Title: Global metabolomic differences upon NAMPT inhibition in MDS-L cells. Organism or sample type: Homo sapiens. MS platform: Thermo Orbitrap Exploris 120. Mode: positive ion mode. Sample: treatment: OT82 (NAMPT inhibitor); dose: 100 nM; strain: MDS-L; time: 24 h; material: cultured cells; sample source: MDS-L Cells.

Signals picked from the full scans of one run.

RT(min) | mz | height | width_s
2.88 | 126.103 | 1.3e5 | 9
2.88 | 111.092 | 1.0e5 | 2
2.88 | 110.071 | 8.8e4 | 3
2.88 | 97.076 | 8.5e4 | 2
2.88 | 107.061 | 6.3e4 | 2
2.88 | 95.061 | 5.8e4 | 2
2.88 | 98.071 | 5.5e4 | 2
2.88 | 122.071 | 5.0e4 | 4
2.88 | 101.035 | 3.6e4 | 2
2.88 | 136.087 | 2.8e4 | 2
2.89 | 99.055 | 3.8e5 | 2
2.89 | 123.079 | 1.2e5 | 2
2.89 | 163.098 | 8.5e4 | 4
2.89 | 96.068 | 3.4e4 | 2
2.89 | 167.129 | 3.2e4 | 2
2.90 | 176.106 | 3.0e4 | 8
2.91 | 145.170 | 1.5e5 | 15
2.92 | 99.055 | 2.3e5 | 2
2.92 | 83.061 | 2.0e5 | 2
2.92 | 672.526 | 3.5e4 | 4
2.92 | 110.522 | 4.2e4 | 3
2.93 | 677.482 | 2.9e4 | 4
2.93 | 633.455 | 4.2e4 | 4
2.93 | 628.500 | 6.4e4 | 4
2.94 | 111.092 | 5.2e4 | 2
2.94 | 589.429 | 6.2e4 | 4
2.95 | 584.474 | 1.1e5 | 4
2.96 | 540.447 | 1.6e5 | 4
2.96 | 83.061 | 2.5e5 | 1
2.96 | 99.055 | 2.2e5 | 1
2.97 | 682.400 | 4.6e4 | 2
2.97 | 501.377 | 2.0e5 | 4
2.97 | 545.403 | 9.6e4 | 4
2.97 | 659.324 | 3.7e4 | 2
2.97 | 524.452 | 3.5e4 | 5
2.97 | 496.421 | 1.7e5 | 4
2.97 | 110.522 | 4.4e4 | 4
2.97 | 256.264 | 2.9e4 | 2
2.98 | 99.055 | 4.0e5 | 1
2.98 | 83.061 | 3.1e5 | 2
2.98 | 87.092 | 2.7e5 | 2
2.98 | 123.079 | 1.4e5 | 2
2.98 | 126.103 | 1.3e5 | 2
2.98 | 111.092 | 1.2e5 | 3
2.98 | 112.087 | 1.0e5 | 2
2.98 | 97.076 | 9.3e4 | 2
2.98 | 163.098 | 8.9e4 | 3
2.98 | 110.071 | 7.8e4 | 2
2.98 | 153.113 | 6.5e4 | 3
2.98 | 95.061 | 5.9e4 | 1
2.98 | 96.068 | 5.1e4 | 2
2.98 | 122.071 | 4.8e4 | 2
2.98 | 179.093 | 4.3e4 | 3
2.98 | 155.129 | 4.1e4 | 3
2.98 | 136.087 | 3.7e4 | 2
2.98 | 151.098 | 3.4e4 | 2
2.98 | 70.065 | 3.4e4 | 3
2.98 | 149.082 | 2.9e4 | 2
2.98 | 154.134 | 2.7e4 | 3
2.98 | 148.087 | 2.7e4 | 3
2.98 | 452.395 | 1.6e5 | 4
2.98 | 480.426 | 6.4e4 | 4
2.99 | 457.350 | 4.1e5 | 4
2.99 | 408.369 | 1.9e5 | 4
2.99 | 145.170 | 1.7e5 | 24
2.99 | 391.342 | 3.4e4 | 4
2.99 | 413.324 | 3.9e5 | 4
2.99 | 436.400 | 1.9e5 | 4
2.99 | 502.380 | 5.8e4 | 4
3.00 | 497.424 | 4.5e4 | 4
3.01 | 369.298 | 4.4e5 | 4
3.01 | 364.342 | 7.7e4 | 4
3.01 | 392.374 | 2.6e5 | 4
3.01 | 325.271 | 1.1e5 | 3
3.01 | 110.522 | 4.7e4 | 5
3.02 | 99.055 | 3.4e5 | 2
3.02 | 111.092 | 7.7e4 | 2
3.02 | 83.061 | 2.8e5 | 2
3.02 | 163.098 | 7.4e4 | 3
3.04 | 123.079 | 1.0e5 | 6
3.05 | 700.314 | 7.4e4 | 2
3.05 | 682.364 | 6.0e4 | 2
3.06 | 659.288 | 1.0e5 | 2
3.07 | 83.061 | 2.2e5 | 1
3.07 | 87.092 | 1.9e5 | 2
3.07 | 111.092 | 8.5e4 | 1
3.07 | 153.113 | 4.7e4 | 2
3.07 | 155.129 | 3.8e4 | 5
3.07 | 95.061 | 3.4e4 | 2
3.07 | 99.055 | 3.2e5 | 1
3.07 | 113.108 | 6.3e4 | 2
3.07 | 169.145 | 3.1e4 | 2
3.09 | 408.309 | 9.1e4 | 2
3.09 | 431.385 | 3.4e4 | 2
3.09 | 376.319 | 5.9e4 | 2
3.09 | 110.522 | 3.6e4 | 1
3.12 | 299.110 | 3.4e4 | 85
3.12 | 83.061 | 4.3e5 | 1
3.12 | 99.055 | 4.1e5 | 1
3.12 | 87.092 | 1.9e5 | 2
